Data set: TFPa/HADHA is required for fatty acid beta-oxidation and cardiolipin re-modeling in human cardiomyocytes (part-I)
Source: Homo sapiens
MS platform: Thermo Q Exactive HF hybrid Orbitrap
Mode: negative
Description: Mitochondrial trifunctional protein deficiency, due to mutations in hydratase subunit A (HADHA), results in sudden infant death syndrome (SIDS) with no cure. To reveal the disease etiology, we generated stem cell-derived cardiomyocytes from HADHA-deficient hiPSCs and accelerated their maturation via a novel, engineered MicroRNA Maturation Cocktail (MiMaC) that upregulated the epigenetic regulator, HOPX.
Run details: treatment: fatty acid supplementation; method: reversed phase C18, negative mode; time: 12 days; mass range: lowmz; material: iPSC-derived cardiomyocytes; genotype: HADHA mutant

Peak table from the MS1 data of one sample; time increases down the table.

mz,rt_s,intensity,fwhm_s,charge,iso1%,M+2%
144.044,28,3.0e5,2,-,-,-
212.055,28,2.0e5,5,-,-,-
138.019,29,1.3e6,2,-,-,-
212.065,29,8.4e5,11,-,-,-
232.975,29,4.1e5,7,-,-,-
148.051,29,2.1e5,12,-,-,-
123.044,29,1.9e5,3,-,-,-
151.039,29,1.6e5,3,-,-,-
158.974,29,1.3e6,5,-,-,-
247.982,29,5.2e5,1,-,-,-
517.172,29,2.0e5,2,-,-,-
505.209,29,1.9e5,3,-,-,-
299.006,29,1.8e5,2,-,-,-
433.141,30,1.1e6,1,-,-,-
166.978,30,7.7e5,2,-,-,-
164.046,30,7.4e5,8,-,-,-
233.966,30,7.2e5,2,-,-,-
150.001,30,6.5e5,2,-,-,-
504.151,30,5.2e5,2,-,-,-
225.061,30,4.6e5,4,-,-,-
157.011,30,3.8e5,4,-,-,-
132.056,30,3.8e5,10,-,-,-
417.156,30,3.5e5,3,-,-,-
134.006,30,3.4e5,2,-,-,-
254.912,30,3.3e5,2,-,-,-
457.150,30,2.7e5,2,-,-,-
262.976,30,2.7e5,3,-,-,-
358.151,30,2.4e5,4,-,-,-
606.075,30,2.1e5,10,-,-,-
156.056,30,2.0e5,10,-,-,-
477.132,30,2.0e5,2,-,-,-
445.187,30,1.9e5,2,-,-,-
158.035,30,1.9e5,1,-,-,-
110.035,30,1.6e5,2,-,-,-
239.129,30,5.7e5,2,-,-,-
116.933,30,3.5e5,7,-,-,-
463.162,30,2.7e5,3,-,-,-
199.076,30,2.5e5,2,-,-,-
123.055,30,1.4e5,9,-,-,-
120.056,30,5.2e5,12,-,-,-
250.048,30,5.1e5,2,-,-,-
157.051,30,2.8e5,11,-,-,-
313.119,30,2.2e5,2,-,-,-
134.035,31,3.3e5,11,-,-,-
119.024,31,3.2e5,17,-,-,-
143.107,31,2.7e5,3,-,-,-
152.034,31,2.6e5,3,-,-,-
121.040,31,2.3e5,9,-,-,-
212.056,31,1.9e5,8,-,-,-
199.033,31,1.6e5,3,-,-,-
136.051,31,1.6e5,9,-,-,-
172.022,31,1.6e5,3,-,-,-
212.133,32,6.5e5,3,-,-,-
230.049,32,5.1e5,4,-,-,-
129.975,32,3.8e5,3,-,-,-
122.035,32,3.5e5,13,-,-,-
141.011,32,2.7e5,3,-,-,-
159.067,32,2.3e5,12,-,-,-
344.135,32,2.1e5,5,-,-,-
142.040,32,1.9e5,11,-,-,-
461.182,32,1.6e5,3,-,-,-
146.035,32,1.4e5,12,-,-,-
137.035,32,1.4e5,5,-,-,-
266.989,32,7.1e5,2,-,-,-
365.118,32,5.7e5,2,1,29,-
268.986,32,3.1e5,2,-,-,-
105.045,32,1.6e5,10,-,-,-
421.268,32,1.6e5,2,-,-,-
133.040,32,1.5e5,10,-,-,-
407.253,32,1.4e5,2,-,-,-
487.198,33,6.2e5,2,1,31,-
212.128,33,4.4e5,5,-,-,-
473.182,33,4.1e5,3,1,27,-
185.111,33,3.7e5,3,-,-,-
174.001,33,3.3e5,4,-,-,-
353.049,33,3.2e5,2,-,-,-
111.019,33,1.9e5,11,-,-,-
269.088,33,1.8e5,4,-,-,-
123.019,33,1.5e5,6,-,-,-
203.057,33,1.4e5,9,-,-,-
100.932,33,1.2e6,9,-,-,-
299.132,33,4.9e5,2,-,-,-
490.172,33,3.6e5,2,1,28,-
463.153,33,3.1e5,2,1,28,27
215.032,33,2.6e5,6,-,-,-
421.299,33,1.6e5,2,-,-,-
108.019,33,1.6e5,9,-,-,-
116.927,34,1.3e6,2,-,-,-
289.087,34,1.0e6,2,1,25,-
241.181,34,3.8e5,3,1,20,-
118.003,34,2.1e5,11,-,-,-
157.122,34,1.3e6,3,1,9,-
146.965,34,1.0e6,3,-,-,-
433.155,34,3.5e5,2,1,25,-
445.187,34,3.0e5,3,-,-,-
193.086,34,2.0e5,3,-,-,-
381.229,34,1.9e5,3,-,-,-
171.946,35,3.1e5,5,-,-,-
212.059,35,3.1e5,9,-,-,-
273.092,35,2.2e5,3,-,-,-
133.013,36,1.0e6,3,-,-,-
267.197,36,2.6e5,2,-,-,-
297.153,36,1.2e6,3,1,16,-
212.019,36,6.7e5,15,-,-,-
212.134,36,4.9e5,3,-,-,-
239.059,36,4.3e5,2,-,-,-
257.176,36,2.3e5,1,-,-,-
199.170,37,2.4e5,2,-,-,-
547.255,37,2.1e5,2,-,-,-
530.193,37,1.9e5,2,-,-,-
163.112,37,2.7e5,13,-,-,-
223.134,37,2.2e5,2,-,-,-
143.915,38,4.5e5,3,-,-,-
146.965,38,1.3e6,4,-,-,-
243.196,38,9.7e5,2,-,-,-
446.312,38,5.5e5,2,-,-,-
231.023,38,2.6e5,3,-,-,-
107.024,38,2.4e5,10,-,-,-
121.040,38,2.0e5,3,-,-,-
279.233,38,1.6e5,10,-,-,-
135.029,38,1.6e5,2,-,-,-
117.045,38,1.4e5,9,-,-,-
136.891,38,1.4e5,2,-,-,-
369.241,39,6.1e5,4,-,-,-
394.263,39,5.8e5,4,-,-,-
115.919,39,4.6e5,18,1,7,-
159.975,39,3.8e5,6,-,-,-
139.006,39,2.5e5,6,-,-,-
225.986,39,2.1e5,3,-,-,-
331.267,39,1.2e6,3,-,-,-
387.275,39,1.0e6,2,-,-,-
171.138,39,8.7e5,2,-,-,-
117.018,39,7.0e5,7,-,-,-
219.102,39,5.6e5,3,-,-,-
117.927,39,5.3e5,8,-,-,-
344.135,39,4.8e5,4,-,-,-
540.109,39,4.1e5,4,-,-,-
368.247,39,4.0e5,4,-,-,-
328.059,39,3.7e5,3,-,-,-
358.151,39,3.6e5,4,-,-,-
269.088,39,2.1e5,4,-,-,-
241.217,39,1.9e5,7,-,-,-
188.971,39,1.8e5,1,-,-,-
244.064,39,1.3e6,3,-,-,-
669.437,39,1.0e6,2,1,39,-
503.228,39,9.2e5,3,-,-,-
228.049,39,7.2e5,2,-,-,-
230.049,39,7.0e5,2,-,-,-
513.122,39,4.8e5,3,-,-,-
234.975,39,4.5e5,4,-,-,-
112.984,39,4.1e5,2,-,-,-
112.793,39,2.7e5,2,-,-,-
498.212,39,2.6e5,2,-,-,-
559.302,40,1.5e6,2,-,-,-
429.192,40,1.4e6,2,-,-,-
217.002,40,1.3e6,157,-,-,-
145.050,40,1.2e6,2,-,-,-
114.803,40,1.1e6,2,-,-,-
250.031,40,1.1e6,3,-,-,-
489.213,40,1.1e6,2,-,-,-
112.293,40,1.1e6,2,-,-,-
118.558,40,1.0e6,2,-,-,-
241.012,40,9.9e5,2,-,-,-
835.389,40,9.3e5,2,1,55,-
184.043,40,9.1e5,3,-,-,-
133.065,40,8.7e5,2,-,-,-
365.118,40,7.5e5,2,-,-,-
102.055,40,7.1e5,3,-,-,-
131.081,40,6.9e5,3,-,-,-
306.077,40,6.7e5,2,-,-,-
158.938,40,6.5e5,3,-,-,-
115.051,40,6.2e5,2,-,-,-
323.169,40,6.0e5,2,-,-,-
202.987,40,5.6e5,2,-,-,-
118.806,40,3.5e5,2,-,-,-
115.054,40,3.0e5,2,-,-,-
456.203,40,3.0e5,2,-,-,-
304.246,40,2.6e5,5,-,-,-
130.050,40,2.5e5,2,-,-,-
181.008,40,2.2e5,3,-,-,-
359.045,40,2.2e5,7,-,-,-
496.119,40,2.0e5,4,-,-,-
467.166,40,1.9e5,3,-,-,-
114.018,40,1.7e5,4,-,-,-
279.163,40,1.4e6,2,-,-,-
271.228,40,1.2e6,2,-,-,-
393.172,40,5.8e5,1,-,-,-
465.168,40,5.5e5,4,-,-,-
115.039,40,3.8e5,3,-,-,-
214.032,40,2.4e5,4,-,-,-
332.034,40,1.9e5,5,-,-,-
316.104,40,1.7e5,4,-,-,-
385.178,41,9.7e5,1,-,-,-
183.011,41,4.0e5,3,-,-,-
225.186,41,5.0e5,2,-,-,-
369.127,41,2.7e5,2,-,-,-
101.932,41,2.4e5,15,-,-,-
133.013,42,1.4e6,5,-,-,-
121.028,42,1.7e5,1,-,-,-
269.212,42,1.1e6,5,-,-,-
212.131,43,7.4e5,8,-,-,-
472.328,43,3.8e5,2,-,-,-
115.002,43,2.1e5,21,-,-,-
285.164,43,1.3e6,2,-,-,-
100.932,43,1.3e6,4,-,-,-
132.029,43,1.1e6,5,-,-,-
197.154,43,3.5e5,2,-,-,-
606.075,43,1.7e5,11,-,-,-
487.234,43,1.4e6,1,1,33,-
134.893,43,1.1e6,2,-,-,-
227.201,43,1.0e6,2,-,-,-
319.228,43,1.0e6,2,-,-,-
295.228,43,7.5e5,2,-,-,-
197.096,43,7.4e5,2,-,-,-
106.040,43,5.8e5,16,-,-,-
130.040,43,4.7e5,27,-,-,-
109.039,43,4.3e5,51,-,-,-
229.181,43,3.5e5,2,-,-,-
136.890,43,3.3e5,2,-,-,-
185.154,43,3.1e5,2,-,-,-
297.243,43,2.6e5,2,-,-,-
171.138,43,2.4e5,2,-,-,-
162.838,43,1.7e5,34,-,-,-
135.894,43,1.4e5,2,-,-,-
223.170,44,6.6e5,2,1,14,-
212.059,44,3.3e5,7,-,-,-
205.123,44,2.0e5,2,-,-,-
210.059,44,1.9e5,93,1,16,-
139.039,44,3.3e5,3,-,-,-
131.035,44,1.4e5,33,-,-,-
116.933,45,1.8e5,6,-,-,-
143.915,45,5.3e5,8,-,-,-
132.019,46,5.7e5,34,-,-,-
225.986,46,1.4e5,12,-,-,-
132.056,47,3.2e5,14,-,-,-
146.045,48,1.4e6,13,-,-,-
273.092,49,2.6e5,7,1,20,-
325.184,50,1.2e6,5,1,20,-
132.029,51,6.7e5,6,-,-,-
133.013,51,1.1e6,5,-,-,-
212.086,51,7.3e5,14,-,-,-
212.126,51,2.2e5,3,-,-,-
212.130,52,6.9e5,7,-,-,-
134.893,52,7.2e5,7,-,-,-
116.971,52,1.7e5,16,-,-,-
203.057,52,1.4e5,19,-,-,-
212.021,53,5.7e5,9,-,-,-
211.227,53,1.6e5,5,-,-,-
421.155,53,1.5e5,4,-,-,-
212.926,53,1.5e5,5,-,-,-
385.179,53,1.4e5,5,-,-,-
119.946,53,3.6e5,13,-,-,-
128.034,53,2.2e5,6,-,-,-
271.228,54,4.3e5,7,1,25,-
474.344,54,2.9e5,5,1,31,-
212.015,55,6.1e5,2,-,-,-
515.265,55,1.8e5,5,1,35,-
388.156,55,1.5e5,5,1,22,-
273.092,56,2.4e5,4,1,14,-
199.170,56,8.4e5,6,1,13,-
249.186,56,5.1e5,5,1,20,-
100.932,57,7.8e5,5,-,-,-
253.217,57,4.7e5,5,1,18,-
225.186,57,1.5e5,6,-,-,-
132.029,57,5.1e5,27,-,-,-
106.040,58,5.1e5,3,1,5,-
353.212,59,2.8e5,5,1,28,-
128.034,59,2.2e5,15,-,-,-
158.974,59,1.4e6,19,-,-,-
116.927,59,1.3e6,10,-,-,-
133.013,59,1.1e6,10,-,-,-
143.915,59,6.1e5,14,-,-,-
212.128,59,4.5e5,8,-,-,-
483.355,59,3.4e5,4,1,21,-
134.035,59,2.8e5,25,-,-,-
456.335,59,2.7e5,5,1,35,-
107.024,59,2.3e5,145,-,-,-
297.243,60,6.9e5,5,-,-,-
602.347,60,2.4e5,4,1,29,-
466.365,60,1.8e5,5,-,-,-
160.841,60,1.7e5,33,-,-,-
127.000,60,7.6e5,22,-,-,-
212.131,60,6.9e5,17,1,11,-
509.289,60,3.7e5,4,1,30,-
233.154,60,2.3e5,4,1,14,-
480.381,60,1.9e5,5,1,33,-
500.360,61,5.0e5,4,1,35,-
212.134,61,4.5e5,5,-,-,-
108.019,61,1.7e5,34,-,-,-
298.247,61,1.5e5,4,-,-,-
212.086,62,7.8e5,35,-,-,-
212.017,62,6.9e5,4,-,-,-
212.090,62,3.3e5,22,-,-,-
358.242,62,1.5e5,5,-,-,-
212.085,63,8.1e5,22,-,-,-
303.233,64,4.2e5,5,1,20,-
221.154,64,4.2e5,5,1,18,-
506.349,64,1.9e5,4,1,29,-
279.233,64,5.0e5,4,1,28,-
482.349,64,2.3e5,4,1,31,-
156.056,64,2.2e5,34,-,-,-
225.186,65,6.8e5,5,1,17,-
212.019,65,6.6e5,4,-,-,-
116.927,66,1.1e6,2,-,-,-
212.065,66,6.2e5,4,-,-,-
212.059,66,3.8e5,25,-,-,-
250.145,66,1.8e5,4,-,-,-
116.971,66,1.7e5,11,-,-,-
526.294,66,1.4e5,4,-,-,-
106.040,67,5.6e5,8,-,-,-
116.927,68,1.2e6,4,-,-,-
630.342,68,2.1e5,4,-,-,-
212.134,70,5.2e5,10,-,-,-
115.919,70,3.7e5,22,-,-,-
119.024,70,2.7e5,28,-,-,-
213.186,70,1.6e5,4,-,-,-
116.927,70,1.2e6,4,-,-,-
328.232,70,1.8e5,4,-,-,-
405.160,70,1.8e5,4,1,20,39
212.065,71,8.2e5,23,-,-,-
429.205,71,5.8e5,4,1,25,-
415.189,71,3.8e5,4,1,22,-
212.014,71,3.2e5,2,-,-,-
212.056,71,2.3e5,5,-,-,-
212.097,71,1.6e5,23,-,-,-
133.013,71,9.9e5,7,-,-,-
546.282,72,5.5e5,4,1,29,-
522.237,72,3.3e5,4,1,25,30
122.035,72,3.1e5,19,-,-,-
532.266,72,2.2e5,4,1,16,-
628.285,72,2.0e5,4,1,31,-
486.260,72,1.6e5,4,-,-,-
450.167,72,1.4e5,6,1,21,48
473.283,72,1.7e5,4,-,-,-
100.932,73,1.3e6,6,-,-,-
133.013,73,8.9e5,5,-,-,-
549.256,73,2.2e5,4,-,-,-
554.347,73,9.1e5,4,1,31,4
141.000,73,4.5e5,16,-,-,-
540.331,73,1.8e5,4,1,49,-
111.019,74,1.5e5,38,-,-,-
321.210,74,1.5e5,5,-,-,-
165.040,74,1.8e5,6,-,-,-
452.279,74,1.6e5,4,-,-,-
212.017,76,6.8e5,13,1,10,-
301.160,76,5.2e5,3,1,25,-
212.927,76,1.8e5,3,-,-,-
554.289,76,1.4e5,4,1,24,-
458.349,76,1.2e6,4,1,26,3
116.927,76,9.9e5,5,-,-,-
120.055,77,4.8e5,12,-,-,-
444.333,77,3.0e5,3,1,30,-
344.281,77,2.9e5,5,1,25,-
398.328,77,2.2e5,4,-,-,-
212.056,77,2.1e5,11,-,-,-
100.932,78,1.0e6,5,-,-,-
133.013,78,9.3e5,2,-,-,-
116.933,78,1.8e5,4,-,-,-
299.202,79,2.9e5,4,1,24,-
128.034,79,1.6e5,22,-,-,-
142.040,80,2.5e5,95,-,-,-
133.013,80,1.1e6,4,-,-,-
530.302,80,4.2e5,4,1,22,27
524.300,80,3.2e5,6,-,-,-
480.310,80,1.9e5,3,-,-,-
491.239,80,1.7e5,3,-,-,-
622.335,80,1.7e5,4,1,20,-
557.321,80,1.4e5,4,1,53,-
106.040,81,5.6e5,5,-,-,-
502.294,81,1.8e5,4,1,23,-
489.278,81,1.8e5,5,1,42,-
556.325,81,1.7e5,4,-,-,-
636.350,81,1.5e5,3,-,-,-
114.935,81,4.6e5,49,-,-,-
376.307,81,2.0e5,4,-,-,-
580.362,81,8.7e5,4,1,35,9
452.278,81,7.2e5,4,1,26,-
212.090,81,3.5e5,40,-,-,-
299.259,81,3.3e5,4,-,-,-
266.179,81,1.5e5,5,-,-,-
116.927,82,8.5e5,3,-,-,-
478.294,82,6.6e5,4,1,30,-
132.019,82,4.6e5,2,-,-,-
566.347,82,2.0e5,4,-,-,-
187.097,82,1.5e5,5,-,-,-
502.375,83,2.4e5,4,1,42,-
100.932,83,1.1e6,6,-,-,-
116.933,83,2.0e5,7,-,-,-
143.990,83,1.4e5,18,-,-,-
212.131,84,7.3e5,25,1,10,-
141.000,84,4.5e5,8,-,-,-
484.365,85,1.2e6,4,1,31,6
528.310,85,6.4e5,4,1,29,-
470.349,85,3.5e5,4,1,22,-
424.343,85,2.1e5,4,1,18,-
311.202,85,2.0e5,4,1,33,-
212.020,86,7.3e5,5,-,-,-
120.055,86,4.1e5,5,-,-,-
144.019,87,1.4e5,16,-,-,-
277.217,87,1.1e6,4,1,17,-
